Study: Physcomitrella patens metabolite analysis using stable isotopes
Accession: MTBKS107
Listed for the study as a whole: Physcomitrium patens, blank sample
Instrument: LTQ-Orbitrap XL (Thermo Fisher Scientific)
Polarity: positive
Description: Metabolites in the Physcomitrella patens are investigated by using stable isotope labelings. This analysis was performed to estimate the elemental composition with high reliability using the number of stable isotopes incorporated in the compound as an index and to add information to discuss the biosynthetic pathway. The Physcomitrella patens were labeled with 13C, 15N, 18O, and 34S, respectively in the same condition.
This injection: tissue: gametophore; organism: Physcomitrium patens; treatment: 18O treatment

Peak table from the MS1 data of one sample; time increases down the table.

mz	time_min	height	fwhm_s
102.091	23.06	1.4e5	20
761.350	23.06	6.8e4	9
765.359	23.06	3.6e4	9
576.302	23.06	2.9e4	28
541.264	23.06	2.3e4	26
182.190	23.09	5.7e4	11
1397.326	23.09	4.5e4	11
1397.075	23.09	3.1e4	11
1125.445	23.09	2.1e4	8
1123.254	23.09	1.8e4	13
189.127	23.09	1.8e4	9
207.138	23.09	1.8e4	11
1393.076	23.13	1.4e5	13
354.176	23.13	1.2e5	13
1392.825	23.13	7.5e4	11
1125.847	23.13	2.5e4	13
1126.047	23.13	2.3e4	13
1126.246	23.13	2.2e4	11
397.195	23.16	1.4e5	9
377.181	23.16	8.3e4	11
412.218	23.16	3.8e4	9
249.061	23.16	3.6e4	11
356.180	23.16	3.4e4	13
1392.575	23.16	2.9e4	11
1125.645	23.16	1.9e4	16
414.222	23.16	1.8e4	11
1457.326	23.16	1.7e4	7
1103.854	23.20	4.5e4	11
1111.461	23.20	4.1e4	11
1104.255	23.20	4.1e4	11
1104.055	23.20	3.9e4	11
1112.061	23.20	3.8e4	11
1111.661	23.20	3.6e4	13
1104.656	23.20	2.8e4	11
1454.488	23.20	2.7e4	11
1111.061	23.20	2.5e4	11
1454.321	23.20	2.4e4	9
1111.861	23.20	2.4e4	16
113.133	23.20	1.9e4	251
492.317	23.24	1.6e5	9
1101.257	23.24	1.5e5	12
1100.856	23.24	1.5e5	12
1101.056	23.24	1.4e5	12
1100.656	23.24	1.3e5	12
102.091	23.24	1.3e5	15
1101.457	23.24	1.1e5	12
1100.455	23.24	8.3e4	12
1100.255	23.24	4.9e4	12
1104.456	23.24	3.3e4	11
1111.261	23.24	3.3e4	11
1375.567	23.24	1.8e4	10
450.197	23.28	2.3e4	17
430.244	23.36	1.2e5	10
457.207	23.36	7.9e4	13
492.244	23.36	4.5e4	13
286.274	23.36	4.0e4	13
318.139	23.40	3.1e4	10
325.103	23.40	2.6e4	10
655.275	23.40	2.1e4	13
440.213	23.45	9.6e4	13
651.266	23.45	7.7e4	15
434.196	23.45	6.6e4	10
405.176	23.45	4.6e4	13
231.050	23.49	9.0e4	13
319.139	23.49	5.3e4	10
321.143	23.49	3.5e4	10
301.128	23.49	2.4e4	13
127.039	23.49	2.3e4	13
423.186	23.49	1.7e4	13
323.206	23.53	4.2e4	10
466.192	23.53	2.2e4	15
341.207	23.53	2.2e4	10
267.144	23.53	1.8e4	10
171.149	23.61	1.4e5	37
225.149	23.61	9.7e4	10
119.107	23.61	5.3e4	137
494.237	23.61	5.1e4	10
455.191	23.61	3.9e4	10
179.143	23.61	2.7e4	10
437.181	23.61	2.4e4	10
477.210	23.61	2.2e4	10
227.153	23.61	2.0e4	10
158.003	23.65	1.6e5	12
217.191	23.65	6.5e4	17
404.155	23.65	2.2e4	10
110.020	23.69	7.3e4	88
426.233	23.69	4.7e4	14
409.207	23.69	4.6e4	27
391.196	23.69	3.8e4	12
411.211	23.69	3.6e4	17
428.238	23.69	3.1e4	14
393.200	23.69	2.7e4	14
374.145	23.73	4.9e4	12
436.171	23.73	2.9e4	12
778.219	23.77	6.7e4	14
171.034	23.77	2.8e4	158
452.213	23.81	3.4e4	14
850.277	23.81	1.8e4	16
251.185	23.85	3.4e4	25
304.139	23.85	2.1e4	11
412.218	23.85	1.7e4	14
1118.262	23.88	1.6e5	16
102.091	23.88	1.4e5	48
1118.462	23.88	1.4e5	18
654.302	23.88	6.1e4	21
652.298	23.88	4.6e4	25
395.191	23.88	2.6e4	16
682.333	23.88	2.0e4	28
1118.062	23.92	1.5e5	14
1118.663	23.92	1.3e5	18
1118.863	23.92	1.1e5	18
1117.861	23.92	9.1e4	18
1117.661	23.92	6.1e4	14
658.310	23.92	3.2e4	28
1117.461	23.92	1.8e4	14
680.329	23.92	1.8e4	23
377.174	23.96	1.5e5	9
158.003	23.96	1.4e5	9
171.149	23.96	1.4e5	91
335.113	24.00	3.0e4	12
366.176	24.00	2.9e4	12
158.003	24.12	1.6e5	19
653.270	24.12	1.9e4	25
1114.662	24.16	1.7e5	17
1114.462	24.16	1.0e5	17
382.171	24.16	1.8e4	10
1100.856	24.20	2.0e4	15
651.266	24.28	2.4e4	22
454.196	24.33	1.3e5	10
458.204	24.33	9.9e4	13
304.175	24.45	4.9e4	13
736.209	24.45	2.9e4	20
158.003	24.50	1.7e5	35
461.238	24.50	1.1e5	10
195.088	24.50	9.5e4	845
478.265	24.50	3.3e4	10
428.228	24.62	3.6e4	12
149.045	24.66	1.1e5	96
319.141	24.66	9.5e4	11
318.139	24.66	7.2e4	11
321.146	24.66	5.1e4	11
197.117	24.66	1.7e4	12
320.143	24.70	6.7e4	11
476.249	24.70	1.7e4	13
309.108	24.73	7.9e4	11
579.104	24.73	5.6e4	13
1145.176	24.73	2.5e4	11
1149.185	24.73	2.0e4	11
1143.172	24.73	1.8e4	11
654.302	24.77	4.9e4	17
311.112	24.77	3.8e4	11
658.310	24.77	2.0e4	20
652.298	24.80	3.6e4	20
119.107	24.84	5.1e4	868
712.306	24.91	1.7e4	16
360.228	24.95	2.2e4	12
282.222	24.99	1.7e4	678
422.670	25.03	1.8e4	10
158.003	25.07	1.5e5	23
102.091	25.11	1.3e5	13
368.192	25.11	6.8e4	13
244.264	25.20	6.7e4	10
418.244	25.20	5.0e4	10
130.008	25.20	2.0e4	135
102.091	25.24	1.4e5	20
149.045	25.28	1.1e5	23
557.259	25.28	6.8e4	13
561.268	25.28	3.3e4	13
474.234	25.33	1.1e5	15
191.143	25.37	7.1e4	10
439.196	25.37	5.1e4	13
249.060	25.37	1.7e4	13
289.059	25.41	1.7e5	13
149.045	25.41	1.6e5	15
244.264	25.41	1.3e5	10
190.071	25.41	5.5e4	20
278.046	25.41	1.8e4	88
252.046	25.41	1.7e4	45
306.999	25.45	4.4e4	85
302.020	25.45	2.9e4	43
357.062	25.45	2.8e4	15
386.015	25.45	2.7e4	15
167.055	25.45	2.4e4	20
335.134	25.53	4.9e4	10
539.249	25.53	2.8e4	15
141.959	25.62	2.9e4	193
167.013	25.66	3.8e4	38
651.266	25.66	2.1e4	13
182.985	25.71	7.7e4	212
520.348	25.71	3.9e4	8
244.264	25.71	3.0e4	13
522.352	25.71	2.3e4	10
476.249	25.75	1.1e5	10
459.223	25.75	2.9e4	10
436.342	25.75	2.9e4	130
441.212	25.75	1.7e4	10
199.180	25.79	3.4e4	1138
260.149	25.83	2.0e4	13
466.228	25.92	2.0e4	21
242.248	25.96	2.2e4	10
368.192	26.01	4.1e4	10
370.196	26.01	2.1e4	10
158.003	26.05	1.6e5	13
171.149	26.05	1.4e5	46
539.249	26.05	7.9e4	10
374.217	26.05	4.6e4	13
556.275	26.05	3.5e4	10
474.233	26.09	3.3e4	13
102.091	26.13	1.5e5	58
110.020	26.13	8.6e4	159
180.159	26.13	7.1e4	15
208.191	26.13	3.8e4	15
107.070	26.13	3.7e4	15
318.191	26.22	2.9e4	15
374.244	26.26	1.8e4	10
481.207	26.30	2.8e4	10
539.249	26.35	6.6e4	13
651.291	26.35	4.0e4	10
649.287	26.35	3.0e4	10
655.300	26.35	1.8e4	10
541.264	26.39	4.3e4	8
571.087	26.39	3.4e4	13
575.096	26.39	1.9e4	15
651.266	26.43	3.5e4	13
557.259	26.43	2.7e4	13
478.228	26.47	2.1e4	13
197.117	26.52	4.7e4	13
112.018	26.52	2.3e4	18
289.043	26.52	1.8e4	55
356.228	26.56	1.5e5	10
177.149	26.56	5.3e4	10
199.121	26.56	3.3e4	13
623.271	26.64	3.6e4	15
627.280	26.64	1.8e4	13
158.003	26.73	1.5e5	22
639.280	26.73	2.6e4	55
102.092	26.77	1.5e5	13
635.271	26.77	4.6e4	60
855.119	26.77	3.7e4	10
859.128	26.77	3.3e4	10
863.136	26.77	2.2e4	10
112.018	26.77	1.7e4	27
238.201	26.89	1.1e5	14
151.096	26.89	4.2e4	17
229.141	26.89	2.9e4	14
216.159	26.89	2.6e4	12
133.086	26.89	2.0e4	14
579.104	26.93	2.8e4	12
637.275	26.97	3.0e4	63
171.149	27.05	1.3e5	25
589.098	27.05	5.2e4	20
607.108	27.05	4.4e4	17
611.117	27.05	2.2e4	22
593.106	27.05	2.1e4	20
102.091	27.10	1.6e5	18
110.020	27.10	8.8e4	55
132.004	27.10	2.2e4	164
575.107	27.18	1.3e5	13
573.102	27.18	1.2e5	10
579.116	27.18	5.9e4	13
366.191	27.18	2.6e4	13
287.233	27.18	1.7e4	13
605.093	27.22	1.7e4	15
158.003	27.44	1.4e5	31
530.260	27.48	4.3e4	13
105.055	27.61	1.0e5	10
161.117	27.61	4.4e4	13
453.248	27.61	4.1e4	18
855.119	27.61	1.9e4	15
859.128	27.61	1.8e4	15
579.116	27.65	1.2e5	13
112.018	27.65	3.7e4	13
232.980	27.65	3.5e4	25
696.311	27.69	5.0e4	8
694.307	27.69	4.4e4	10
161.081	27.69	3.0e4	15
129.055	27.69	2.4e4	13
173.030	27.73	2.6e4	169
158.003	27.82	1.4e5	69
698.327	27.82	6.2e4	10
696.322	27.82	5.1e4	8
274.165	27.82	5.0e4	13
102.034	27.86	5.0e4	397
278.160	27.86	4.1e4	13
110.020	27.90	1.0e5	15
112.018	27.90	2.4e4	13
182.985	27.99	6.7e4	63
516.280	27.99	2.1e4	10
110.020	28.07	9.9e4	46
113.964	28.11	2.5e4	154
573.103	28.15	6.1e4	15
286.274	28.15	2.7e4	10
291.075	28.24	6.6e4	12
499.254	28.24	1.7e4	17
552.301	28.28	2.5e4	16
456.208	28.31	8.2e4	11
442.210	28.31	4.6e4	11
442.180	28.31	2.5e4	11
463.149	28.31	2.2e4	13
442.199	28.31	2.1e4	13
442.263	28.31	2.0e4	16
442.293	28.31	1.7e4	11
127.039	28.35	1.6e5	13
305.123	28.35	1.6e5	13
201.039	28.35	1.5e5	13
456.244	28.35	1.4e5	9
406.056	28.35	1.1e5	13
335.134	28.35	1.0e5	13
902.307	28.35	9.3e4	9
299.113	28.35	8.2e4	11
353.144	28.35	7.7e4	13
463.158	28.35	6.9e4	13
673.255	28.35	6.6e4	9
293.087	28.35	6.2e4	11
407.191	28.35	5.4e4	13
232.078	28.35	5.2e4	13
275.076	28.35	5.0e4	11
405.048	28.35	4.6e4	13
143.034	28.35	4.1e4	11
444.175	28.35	3.7e4	9
195.102	28.35	3.7e4	13
421.079	28.35	3.5e4	13
664.259	28.35	3.3e4	9
105.018	28.35	3.3e4	11
830.250	28.35	3.2e4	9
311.097	28.35	3.0e4	13
219.050	28.35	2.6e4	11
495.165	28.35	2.6e4	13
290.087	28.35	2.5e4	11
195.545	28.35	2.4e4	13
203.057	28.35	2.4e4	11
213.039	28.35	2.4e4	13
319.102	28.35	2.4e4	11
229.034	28.35	2.4e4	13
289.972	28.35	2.3e4	11
484.239	28.35	2.2e4	13
281.102	28.35	2.2e4	11
145.049	28.35	1.9e4	13
481.121	28.35	1.9e4	11
560.166	28.35	1.8e4	9
1290.618	28.35	1.8e4	9
443.243	28.35	1.7e4	11
442.186	28.38	2.1e4	11
651.291	28.42	1.4e5	13
649.287	28.42	1.0e5	11
227.983	28.42	1.0e5	36
199.988	28.42	9.2e4	39
806.251	28.42	6.9e4	26
655.300	28.42	6.5e4	13
112.018	28.42	3.7e4	21
111.020	28.46	9.0e4	41
394.207	28.46	2.7e4	12
587.082	28.50	2.6e4	12
102.091	28.54	1.6e5	28
223.064	28.58	7.4e4	170
696.311	28.58	2.2e4	13
571.087	28.62	1.8e4	18
177.149	28.71	1.3e5	10
425.202	28.71	7.9e4	13
866.422	28.71	3.5e4	10
289.071	28.84	8.7e4	13
591.102	28.84	8.6e4	20
589.098	28.84	7.2e4	20
595.111	28.84	5.2e4	18
291.075	28.84	3.4e4	13
587.082	28.88	2.5e4	15
264.108	28.92	1.7e4	10
158.003	29.05	1.2e5	73
556.275	29.05	4.9e4	10
560.284	29.05	2.4e4	10
271.242	29.09	3.4e4	13
141.959	29.09	2.6e4	492
181.122	29.13	6.9e4	13
291.064	29.17	1.0e5	13
110.020	29.17	8.9e4	35
132.004	29.21	2.1e4	192
102.091	29.25	1.5e5	28
230.175	29.25	4.8e4	10
575.107	29.30	2.5e4	15
573.102	29.30	2.1e4	25
171.149	29.34	1.3e5	99
227.128	29.34	1.7e4	28
158.961	29.42	1.4e5	76
232.980	29.42	3.6e4	26
543.257	29.60	1.2e5	10
207.102	29.68	1.4e5	10
110.020	29.68	9.6e4	38
325.249	29.68	5.5e4	10
189.091	29.68	3.7e4	13
320.058	29.68	2.8e4	13
320.170	29.68	2.4e4	13
225.112	29.68	1.7e4	13
171.149	29.76	1.2e5	18
154.990	29.85	1.7e4	194
396.223	29.89	9.1e4	12
200.164	29.93	1.8e4	20
575.118	29.97	5.7e4	20
456.244	29.97	5.3e4	13
579.127	29.97	4.1e4	20
539.249	29.97	2.3e4	12
